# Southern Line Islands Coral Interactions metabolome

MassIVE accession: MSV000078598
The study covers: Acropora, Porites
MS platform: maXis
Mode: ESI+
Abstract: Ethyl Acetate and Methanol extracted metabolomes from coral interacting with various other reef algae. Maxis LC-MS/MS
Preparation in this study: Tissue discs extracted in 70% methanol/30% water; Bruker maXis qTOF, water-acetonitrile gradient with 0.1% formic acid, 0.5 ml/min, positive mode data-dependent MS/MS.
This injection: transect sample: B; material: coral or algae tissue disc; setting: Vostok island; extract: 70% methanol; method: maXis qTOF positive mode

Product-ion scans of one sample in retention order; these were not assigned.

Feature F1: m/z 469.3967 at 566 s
```
111.0813  53
123.0792  57
125.1279  57
152.1551  66
163.1451  58
217.0341  53
218.1645  57
233.2293  56
274.1700  52
288.9806  53
295.1590  63
338.3843  57
355.2253  54
386.6667  66
401.2192  54
401.2711  100
406.4391  59
410.3038  53
439.7650  61
450.5444  59
466.5299  66
467.0979  54
```

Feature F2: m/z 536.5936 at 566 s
```
123.0814  49
128.1583  47
129.0499  54
137.1359  45
170.1132  46
224.0031  55
254.2838  47
256.0955  57
263.2023  57
282.3206  55
286.3098  72
287.3116  47
335.2248  49
355.3566  46
387.3324  60
424.4126  60
448.3250  59
492.5563  48
496.3087  47
498.2890  47
520.5851  82
534.4150  100
```

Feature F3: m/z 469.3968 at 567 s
```
116.0554  82
135.0507  50
158.9672  60
169.0830  50
172.1142  68
177.1216  64
181.0808  55
183.0804  51
186.0927  50
197.1143  53
210.1085  55
221.1108  51
247.2045  58
294.1594  54
315.1069  51
317.2125  56
321.1274  58
322.2447  60
399.2238  51
424.4447  53
463.2467  53
466.5150  100
```

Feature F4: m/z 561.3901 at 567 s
```
136.0772  58
141.0840  52
205.1956  49
220.9373  52
223.1249  51
226.9435  49
238.1145  65
255.1150  55
270.3142  54
307.1763  52
345.2464  50
375.2455  50
446.3500  57
473.4313  53
496.2599  53
500.4052  54
501.3347  55
558.4351  70
558.5601  74
559.3925  100
559.4460  74
559.5636  65
```

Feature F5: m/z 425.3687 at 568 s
```
119.0823  69
121.1020  91
123.0746  86
135.1143  74
144.9805  78
151.0703  81
157.0982  72
159.1203  83
177.0872  69
182.0907  72
233.2320  100
251.1253  78
253.1922  74
255.1468  71
258.1024  76
265.1687  71
279.1376  65
281.1339  79
301.1021  79
366.2094  72
389.1789  69
423.1918  69
```

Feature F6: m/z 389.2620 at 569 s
```
91.0527  70
105.0667  70
107.9712  78
109.0680  72
149.0294  84
153.1269  80
167.0624  74
177.0816  96
184.8889  74
191.0887  92
195.0961  94
223.0918  78
252.0940  100
261.1389  76
276.0970  76
323.0950  82
333.2007  90
341.2045  90
341.2780  80
351.6956  86
387.1783  70
387.2466  72
```

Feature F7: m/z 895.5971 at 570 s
```
159.1177  10
174.9404  11
223.1694  9
278.1782  14
355.1196  12
365.1816  9
391.2862  10
420.8847  10
453.2768  9
459.2843  100
460.2885  59
462.3181  9
481.2746  16
483.5273  10
487.8362  10
498.9058  10
511.3816  10
523.0459  14
556.9713  10
566.8932  10
704.8001  13
893.5665  14
```

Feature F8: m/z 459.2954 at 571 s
```
134.9809  63
155.1086  14
161.0415  15
170.0314  14
179.1016  14
184.8973  16
185.0081  15
191.0079  100
191.0420  14
193.0160  20
269.1241  14
275.9782  17
291.1545  19
313.8994  15
365.3065  24
366.3101  20
373.2737  14
399.2869  18
401.3017  21
456.4337  15
457.3149  17
457.3619  21
```

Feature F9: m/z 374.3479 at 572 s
```
99.0494  35
105.0647  21
107.0858  20
117.0601  21
121.0843  28
132.0833  21
133.1031  17
150.0917  100
153.0507  23
171.1205  30
178.1002  19
204.1049  24
231.0877  19
269.0817  22
289.2404  23
305.1631  19
314.1886  21
317.2086  22
320.1648  21
330.2031  20
372.3015  19
374.3476  36
```

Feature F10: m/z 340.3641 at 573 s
```
76.9535  41
83.0623  43
97.0982  37
109.0203  37
109.0993  44
114.0903  40
121.1008  42
123.1099  100
126.1003  49
135.1177  52
142.1569  37
143.1601  43
148.0230  50
153.0927  42
163.1728  44
212.1995  45
222.1182  39
251.9302  39
258.0704  38
269.8465  42
280.0303  39
338.3362  65
```

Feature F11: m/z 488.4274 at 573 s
```
158.9608  59
165.0942  63
175.1221  63
209.0246  64
218.1465  55
219.9079  56
255.2912  55
259.1939  55
277.1767  99
334.8235  55
348.2261  55
359.2612  60
375.2455  59
388.1822  56
417.2351  59
426.6864  63
427.2704  59
431.3489  68
446.4088  56
471.2962  63
486.3885  100
486.5272  65
```

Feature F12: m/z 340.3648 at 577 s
```
88.0771  44
109.1016  42
110.0976  37
111.0792  32
114.1268  36
115.0770  40
119.0847  51
123.0793  35
125.0946  51
128.1043  35
134.9977  34
149.0591  36
157.1084  50
177.0849  50
182.0965  36
184.8950  45
186.0035  36
188.1623  52
256.2612  36
265.2502  33
296.3247  37
338.3422  100
```

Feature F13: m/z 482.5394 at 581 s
```
156.9649  10
167.0398  4
196.9951  4
226.2549  7
228.2332  3
230.2517  3
254.2819  25
255.2872  3
256.2624  5
257.2658  4
258.2796  13
259.2827  5
282.3151  15
286.3084  4
441.3005  4
449.2360  24
450.2397  4
451.2596  6
464.5201  24
465.5283  6
480.3216  3
480.5134  100
```

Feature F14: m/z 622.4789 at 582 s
```
109.1058  60
123.0439  59
123.1237  73
137.0614  59
165.0906  62
197.1175  68
207.1937  67
224.1045  62
250.1300  64
297.8547  66
325.1602  64
364.3044  60
387.2424  67
391.2240  60
400.7769  68
415.3507  63
463.3975  71
491.3868  75
524.5822  60
563.2703  77
619.4222  100
620.5151  70
```

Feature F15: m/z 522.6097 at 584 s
```
109.1016  39
123.1146  100
127.0679  39
137.1360  45
147.1184  34
150.9507  44
179.0717  34
225.0731  43
236.0923  36
253.1810  37
254.2897  41
260.9695  36
275.2786  36
331.1959  34
433.3795  35
464.5108  55
478.5276  47
481.2351  57
481.2694  50
486.7785  35
519.5663  41
520.4037  34
```

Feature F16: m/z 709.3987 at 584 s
```
125.1090  22
137.1430  21
181.1952  22
226.9548  40
253.1326  20
276.2713  26
320.1801  21
363.1657  22
363.9399  23
409.2847  20
466.5322  100
467.5338  35
489.3244  21
500.8427  22
639.3442  21
678.4641  20
685.9812  22
705.4709  22
706.4686  40
707.4153  35
707.4924  65
709.3897  43
```

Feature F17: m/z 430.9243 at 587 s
```
130.1531  24
133.0918  18
158.9644  98
165.0902  18
195.1047  20
213.1457  20
226.9515  100
228.9538  18
265.1687  22
295.1467  18
298.0602  22
305.2016  18
313.1350  22
345.2759  20
348.0292  19
361.1461  19
361.2648  19
415.3215  18
428.1842  18
429.2051  33
429.2745  27
429.3336  32
```

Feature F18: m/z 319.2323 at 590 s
```
81.9396  100
135.1199  84
153.8816  78
165.0952  75
185.0785  75
185.8835  44
193.0887  51
200.0224  62
219.1527  67
223.0979  95
236.1374  71
259.1680  71
259.8573  20
261.1464  98
263.1499  65
303.3543  29
316.8401  45
317.1838  29
317.2228  67
317.7193  62
```

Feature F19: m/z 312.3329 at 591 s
```
91.0509  29
109.0971  27
113.0615  34
123.0413  34
144.1356  28
152.1410  36
164.0865  41
172.1113  29
179.1029  28
191.1878  46
198.1269  41
199.1395  25
201.9977  6
206.1287  41
213.0292  29
217.0305  24
243.0349  28
271.1423  33
296.0942  32
309.8642  17
309.8922  24
312.3295  100
```

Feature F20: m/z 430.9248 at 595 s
```
120.0684  48
125.1301  42
158.9646  100
173.0583  50
179.1087  48
199.2103  58
203.1824  49
217.1173  52
226.9504  46
242.2821  47
247.0922  42
263.1344  66
278.1389  45
319.2190  94
334.1979  44
359.2278  42
371.1780  51
401.3427  42
404.1947  46
428.4855  42
429.3187  78
429.3691  54
```

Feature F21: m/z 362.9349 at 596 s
```
123.0372  19
158.9636  64
191.1140  19
209.0744  22
222.2698  20
225.1544  20
226.9517  47
249.1708  19
259.1686  20
265.1075  19
273.1394  19
293.1230  19
299.1957  21
301.2441  19
303.1597  19
305.2055  20
317.2023  23
345.2062  22
347.2838  21
361.1661  27
361.2333  56
361.2719  100
```

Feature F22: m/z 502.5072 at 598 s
```
157.0659  25
172.0439  24
177.1669  24
193.0864  25
215.1265  28
235.1347  28
275.1529  24
324.3171  24
387.2657  24
393.2617  27
431.2586  24
433.3443  24
437.2226  30
446.4599  24
499.3631  24
499.4032  55
499.4590  25
500.2679  26
500.3815  24
500.4140  24
500.5207  100
500.5868  26
```

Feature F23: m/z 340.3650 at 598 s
```
64.0571  34
101.0904  41
102.0907  100
108.0873  32
114.0919  73
116.1105  34
123.0858  41
123.1145  33
130.1215  35
135.1179  33
137.0962  30
142.1263  37
144.1408  32
146.0996  32
167.1015  37
177.1351  42
187.1915  30
195.1050  31
200.2024  67
227.1028  31
244.2098  31
257.2721  43
```

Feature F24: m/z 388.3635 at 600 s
```
133.0989  64
151.0729  72
166.0868  70
184.8624  92
184.8867  72
209.1204  85
238.1793  87
242.1706  77
253.9437  68
255.1408  68
259.1142  68
271.1529  94
272.1633  75
275.1297  75
287.1496  100
315.1674  87
321.2063  66
329.2426  77
331.1433  64
343.1790  68
347.2480  100
368.1129  81
```

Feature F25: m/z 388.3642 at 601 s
```
105.0689  69
123.0790  76
133.0275  100
148.1078  78
149.0029  84
163.0788  73
171.1208  85
184.8486  69
192.0256  75
207.1361  80
247.1388  69
249.1139  76
288.1451  73
289.2509  67
318.1953  75
318.2414  82
320.2898  71
321.2059  67
331.1554  67
333.1556  78
372.2097  73
386.2006  76
```

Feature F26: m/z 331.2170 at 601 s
```
109.1077  56
110.1037  70
119.0867  88
123.0790  54
149.0904  54
149.1390  72
152.0749  74
169.9693  74
171.1884  70
198.0600  30
212.2402  70
240.2692  66
243.0476  66
247.8433  52
263.1212  60
265.0942  80
274.2520  58
275.1756  100
277.1370  34
315.1599  64
329.1935  66
```

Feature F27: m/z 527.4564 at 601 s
```
111.1147  36
142.1237  35
151.1461  33
151.1828  32
203.1537  34
230.2507  32
259.1395  39
268.2747  33
428.3532  35
437.2637  32
460.4323  35
471.5599  37
481.5118  37
496.3221  33
524.3624  56
524.5836  42
524.6137  63
524.6907  31
525.2899  34
525.3500  100
525.4264  41
525.5679  47
```

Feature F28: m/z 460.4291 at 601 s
```
121.1064  28
134.9812  63
146.0705  24
155.0394  26
191.0093  100
263.1696  25
275.1294  43
287.1661  26
336.3330  26
355.2436  28
363.1612  30
366.1561  25
367.3027  26
389.3478  26
399.9439  25
434.1064  26
444.3423  30
458.2665  31
458.2979  24
458.4058  40
458.4605  39
460.4238  70
```

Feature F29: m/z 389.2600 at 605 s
```
122.0700  72
123.0880  84
149.1003  67
161.1303  69
162.0614  75
175.1511  72
194.0889  71
221.1081  75
243.0542  87
256.2579  75
261.1526  72
277.1506  71
301.1647  71
303.2268  71
305.1812  71
319.1890  100
328.1601  69
329.2338  69
360.8932  77
386.8624  85
387.2327  71
387.2392  71
```

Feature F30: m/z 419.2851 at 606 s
```
123.0836  30
127.0364  33
151.1121  32
169.0393  36
175.1092  31
203.1029  47
209.0830  30
211.0966  37
218.9412  36
262.1538  34
277.1440  36
278.0227  31
298.8963  31
307.2116  32
320.2261  31
347.2022  31
351.2191  31
359.2564  51
361.2025  55
381.1486  32
400.3824  31
417.3087  100
```

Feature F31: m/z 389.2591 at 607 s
```
99.8995  30
101.0626  30
113.0599  31
133.1009  32
163.0767  33
166.0794  29
178.9865  32
179.0984  30
184.8826  52
193.0922  37
207.0906  35
219.0653  39
235.1302  33
250.1272  38
275.1335  63
324.1098  47
333.1332  34
347.1138  38
363.2950  33
373.2170  32
386.6869  40
387.2443  100
```

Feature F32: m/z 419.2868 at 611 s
```
123.0815  26
137.0590  29
150.0132  45
150.9263  27
171.0647  29
193.0842  25
237.0811  27
237.1056  32
247.1674  27
263.1643  28
289.2209  34
293.1299  24
309.2104  27
351.1820  24
355.2592  26
359.1939  24
361.2679  41
401.3031  38
417.2298  61
417.2565  100
417.2963  58
417.3700  42
```

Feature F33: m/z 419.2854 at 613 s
```
183.0973  53
222.9445  43
235.1298  51
249.1777  47
255.1224  44
267.1732  43
271.1438  52
293.1420  49
302.1784  45
317.2103  45
333.1815  45
333.2098  64
349.1529  43
357.2365  45
402.3093  48
403.2173  47
417.1806  80
417.2431  58
417.2570  100
417.3023  77
417.3331  44
417.3788  45
```

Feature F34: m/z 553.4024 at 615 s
```
185.0787  3
221.0871  3
236.1224  3
263.1968  4
264.2005  5
270.2848  3
297.0818  3
299.0817  4
313.1805  100
314.1810  12
315.1792  5
316.1784  3
451.2561  5
482.2623  3
483.2824  8
492.5514  5
520.5683  3
534.4954  3
544.9652  3
550.6271  4
551.3574  8
551.6269  10
```

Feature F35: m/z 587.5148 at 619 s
```
122.0942  32
281.1442  31
303.1297  36
333.2053  32
353.2174  32
416.3043  32
438.2886  31
455.3731  31
483.4333  33
485.4397  33
497.4645  37
499.4826  100
500.4894  39
501.4839  36
525.4946  40
526.4250  31
527.4370  41
529.4604  33
554.3542  34
584.4579  34
585.3752  39
585.4814  54
```

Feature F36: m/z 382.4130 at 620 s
```
107.9694  15
109.1057  21
111.0435  15
123.0483  20
124.1036  18
126.1295  21
149.1465  17
158.1545  100
159.1581  18
167.0680  21
173.0556  15
173.0766  15
176.1669  22
236.1441  22
246.1357  15
252.2465  15
273.1525  20
275.1660  19
313.2129  15
315.2150  17
325.1707  20
380.2398  17
```

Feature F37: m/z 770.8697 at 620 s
```
115.0748  18
158.9632  23
226.9535  100
282.3101  17
294.9352  24
301.1716  23
311.0047  17
362.9302  46
395.2534  16
430.9161  64
437.8720  17
447.9161  17
488.4130  16
494.5716  41
495.5695  26
498.9085  17
552.3971  16
608.8762  16
701.4427  18
728.9779  16
767.6336  16
768.5526  27
```

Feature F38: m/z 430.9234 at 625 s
```
109.0248  18
121.0738  18
136.0822  17
158.9660  100
193.0866  18
197.1120  17
203.1060  16
226.9559  18
238.1519  16
249.1176  20
263.1605  16
293.1437  19
307.2398  17
315.1783  16
361.2718  21
369.2330  17
373.1904  16
373.2296  24
387.2817  17
389.3408  20
429.2558  28
429.3323  17
```

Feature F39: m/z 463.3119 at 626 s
```
109.1046  33
131.0860  43
154.0600  41
193.1281  35
218.1205  35
242.2816  65
293.1738  33
295.1543  33
315.2914  34
320.2336  34
327.1219  36
350.3024  35
357.4046  32
358.2932  34
363.3213  34
365.2929  34
398.2192  32
401.2985  41
404.2322  33
405.2001  35
461.2828  100
461.3392  69
```

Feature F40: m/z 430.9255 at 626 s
```
121.9665  18
123.0813  29
133.0712  18
153.1396  17
158.9195  16
158.9646  100
177.0078  18
205.1586  16
222.1687  17
243.1066  16
249.1140  16
265.1364  16
275.1559  24
303.1953  16
315.1423  16
359.2538  16
371.2825  18
375.1531  17
404.1982  18
429.2426  28
429.2852  16
429.3120  22
```

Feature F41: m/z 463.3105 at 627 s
```
90.1209  48
121.0626  55
134.9836  60
163.1065  47
233.0923  52
242.2820  67
249.1108  79
263.1761  67
265.1753  47
277.1370  48
304.7116  47
309.1119  51
347.2744  53
374.3401  47
389.2704  63
402.2772  52
404.2983  54
406.4542  56
443.3428  60
449.4461  48
461.2984  100
461.3569  99
```

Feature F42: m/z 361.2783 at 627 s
```
68.9763  37
90.9751  31
104.9649  30
121.1064  35
125.1077  31
139.1076  28
158.9621  100
165.0443  46
179.1405  28
190.9928  42
195.0992  33
202.1197  37
205.0532  34
235.1357  28
237.1573  30
243.1377  28
278.1850  33
295.1673  32
304.1595  39
304.1942  38
316.2846  33
359.2262  40
```

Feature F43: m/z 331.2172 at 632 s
```
100.0742  78
108.0747  100
127.0496  33
139.0722  67
199.8564  65
203.0996  73
231.1876  51
240.2782  69
272.1955  80
313.1241  84
316.2877  57
329.2274  92
329.2707  74
```

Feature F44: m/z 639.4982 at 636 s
```
63.9442  7
109.1039  6
151.0757  10
161.0725  6
179.0733  10
192.1449  6
197.0828  11
207.0676  18
219.1214  6
225.0755  100
226.0788  10
226.9488  9
227.0746  9
243.0858  9
253.0684  7
264.1183  12
355.3273  6
501.2266  7
570.4818  6
637.4160  12
637.4624  7
637.5549  7
```

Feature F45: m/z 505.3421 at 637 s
```
111.1193  9
207.1139  10
219.1479  11
239.0900  9
256.2627  12
284.2890  12
317.1818  9
333.2824  13
335.1490  10
337.1725  10
347.2624  9
377.8964  10
393.0140  10
444.3439  9
445.3664  14
486.6958  10
502.4733  14
503.2925  20
503.3177  19
503.3743  18
503.3984  24
505.3351  100
```

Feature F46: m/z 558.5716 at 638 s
```
86.9081  43
97.0593  47
123.0441  46
148.9815  42
158.9601  47
165.0933  43
169.0492  95
178.1036  44
216.9238  82
226.9493  63
336.3012  44
401.3235  44
405.2965  42
419.2299  45
448.3004  42
555.3572  76
555.4017  42
555.4144  51
555.4814  100
556.2851  49
556.4832  80
556.5765  45
```

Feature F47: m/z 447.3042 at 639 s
```
114.0605  34
125.1343  34
132.9907  34
136.0887  36
151.1533  47
158.9638  39
174.9403  36
178.0896  36
311.1480  34
347.1792  34
363.1873  37
387.2086  48
388.2917  34
389.2312  51
399.2621  35
400.2341  40
401.2661  37
430.3116  42
445.2440  40
445.2785  100
445.3236  70
445.3691  84
```

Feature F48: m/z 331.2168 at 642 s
```
91.0038  88
94.0670  67
132.0975  46
132.9843  100
184.1219  93
185.1090  70
193.0821  96
205.0793  67
212.2407  56
214.1675  67
221.1203  60
229.1171  54
241.2025  89
261.1369  26
265.0139  46
272.1374  54
273.1080  86
309.9286  56
318.3310  11
329.1973  93
```

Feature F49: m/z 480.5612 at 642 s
```
137.0661  25
151.1098  27
156.9644  76
165.0498  27
166.0665  26
166.0896  26
167.1429  25
228.2323  32
236.1322  28
254.2834  80
261.1497  26
266.1503  27
270.3182  27
277.1520  35
291.1594  29
449.2356  100
449.2841  28
450.2460  54
451.2570  63
464.5208  35
477.3034  31
478.2628  40
```

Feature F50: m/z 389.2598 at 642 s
```
103.9562  40
111.0395  46
133.9523  43
157.1011  49
166.0921  47
179.1397  40
201.0520  49
205.1154  54
218.0942  43
233.1171  40
250.1523  40
258.7462  40
263.0863  41
277.1808  42
295.1510  45
317.1602  41
335.1851  46
345.2030  40
352.2461  41
374.2294  48
387.1979  62
387.2411  100
```

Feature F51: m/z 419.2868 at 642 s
```
90.9335  71
141.9462  67
151.1539  65
153.0932  54
156.0725  54
158.9687  57
182.1235  63
193.0839  54
199.0982  92
217.1341  67
245.7771  55
249.1774  55
301.1064  64
359.1910  61
360.6972  60
361.1698  55
371.2284  56
403.2355  51
417.2328  81
417.2439  93
417.2576  91
417.3039  100
```

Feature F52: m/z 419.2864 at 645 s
```
142.1001  37
171.0668  38
195.1355  32
209.1261  43
211.0647  38
213.1053  32
217.1249  35
226.9497  35
231.1033  37
235.1297  36
281.1274  33
287.1259  45
293.1365  81
317.1667  32
333.1651  35
347.2380  34
355.1838  33
362.1873  35
401.3106  57
417.1993  39
417.2537  100
417.2989  100
```

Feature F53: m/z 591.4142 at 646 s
```
245.1148  15
256.2665  28
261.1452  23
265.1828  28
284.2990  17
290.1716  19
346.3225  15
380.2501  15
445.2815  16
455.3418  16
464.5211  16
478.4079  15
481.2664  26
510.3369  18
513.4440  15
529.4139  22
529.4597  32
529.4918  17
537.3245  16
588.4342  15
589.3693  20
589.4351  100
```

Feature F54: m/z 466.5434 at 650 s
```
107.0842  43
128.0436  38
152.1514  60
166.1665  43
169.0524  41
215.0889  41
239.1266  57
253.1074  40
270.3116  38
273.1496  38
277.1045  39
296.3430  45
317.1815  43
329.1636  44
391.3306  41
392.3471  40
401.2117  57
422.4717  38
437.2190  43
463.2904  100
464.3119  99
464.9801  49
```

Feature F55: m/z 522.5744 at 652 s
```
77.9694  19
107.0878  21
122.0344  25
123.0766  18
140.1467  30
185.1460  24
196.1064  19
210.1081  19
219.0995  21
227.2700  24
235.1213  18
254.2791  20
268.2886  19
269.3034  19
272.3331  21
282.2761  22
295.1803  22
372.9619  20
488.0595  21
520.3130  19
520.3735  26
520.5809  100
```

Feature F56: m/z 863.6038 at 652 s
```
122.0959  37
157.1253  34
197.1866  30
204.0962  31
267.1618  30
291.2100  40
297.8604  40
311.1046  34
317.1729  27
323.2989  36
362.9214  30
423.2309  30
430.2327  33
461.2901  29
594.3706  31
625.5272  30
649.3954  35
749.4406  33
761.5358  28
859.5710  33
861.5641  100
861.7022  39
```

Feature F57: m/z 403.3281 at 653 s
```
109.1031  67
134.0644  78
137.0863  69
187.0926  78
189.0852  71
191.9422  100
193.1353  69
238.1567  78
245.1053  79
251.1373  79
253.0901  71
287.1652  74
305.1276  71
317.2090  91
319.1286  78
331.2018  84
341.1636  67
347.2484  78
375.2002  79
390.0262  84
401.2717  98
401.3006  98
```

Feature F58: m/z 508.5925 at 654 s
```
214.2539  24
237.1109  26
243.2583  24
254.2820  48
256.2649  26
256.2934  42
262.2014  24
274.0043  24
282.3167  42
283.3088  26
284.3018  29
286.3191  35
307.1514  26
323.1774  24
337.2346  32
445.3667  34
478.8349  25
492.5455  48
505.3307  58
505.5059  31
506.3410  92
506.5601  100
```

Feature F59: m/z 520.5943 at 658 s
```
178.0849  41
193.0977  41
195.1025  41
234.1515  41
258.2694  43
267.1306  49
282.3193  61
284.2937  50
293.1596  41
294.1499  45
295.1441  45
323.1823  42
361.0223  42
389.2820  49
451.2521  100
463.2650  45
465.3192  42
517.4575  61
517.5542  48
518.3582  65
518.4457  49
518.5639  68
```

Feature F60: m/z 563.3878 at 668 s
```
123.0441  12
158.9640  23
226.9525  100
267.1210  12
282.3125  24
284.2977  12
285.9474  11
341.2504  11
377.2814  12
384.1551  12
393.2363  11
449.2408  12
473.0581  11
492.5508  16
501.3201  11
501.3977  14
510.5672  18
560.4312  11
561.3342  19
561.3652  26
561.4285  18
561.4781  21
```

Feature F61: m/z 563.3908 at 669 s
```
158.9658  51
169.0448  10
177.1619  10
179.1064  11
226.9520  100
251.1324  19
275.1204  11
282.3149  28
284.2969  16
291.1844  11
294.1774  11
415.2905  11
449.2280  12
449.3714  12
461.3567  13
495.2824  11
520.5898  15
531.4843  17
560.5139  26
561.3270  13
561.4378  11
561.6117  11
```

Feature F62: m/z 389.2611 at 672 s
```
119.0846  73
132.9841  86
137.1405  63
149.0274  78
204.0002  100
204.0883  70
221.8545  67
231.0761  68
235.0931  63
253.1419  63
288.9060  71
291.1634  71
293.1331  73
303.1643  68
313.7732  75
317.2058  65
321.1634  65
323.1496  71
330.1858  89
333.2706  68
335.2319  78
374.2403  81
```

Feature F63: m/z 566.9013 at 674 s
```
107.0818  9
127.1147  8
158.9658  33
171.1935  8
201.1614  8
226.9509  100
254.2867  12
256.2749  8
260.9398  8
282.3151  24
283.3220  10
294.9441  14
297.1228  8
438.7838  9
511.5774  11
534.3078  9
563.3730  22
564.3841  19
564.6026  12
564.6479  9
565.3489  10
565.3795  11
```
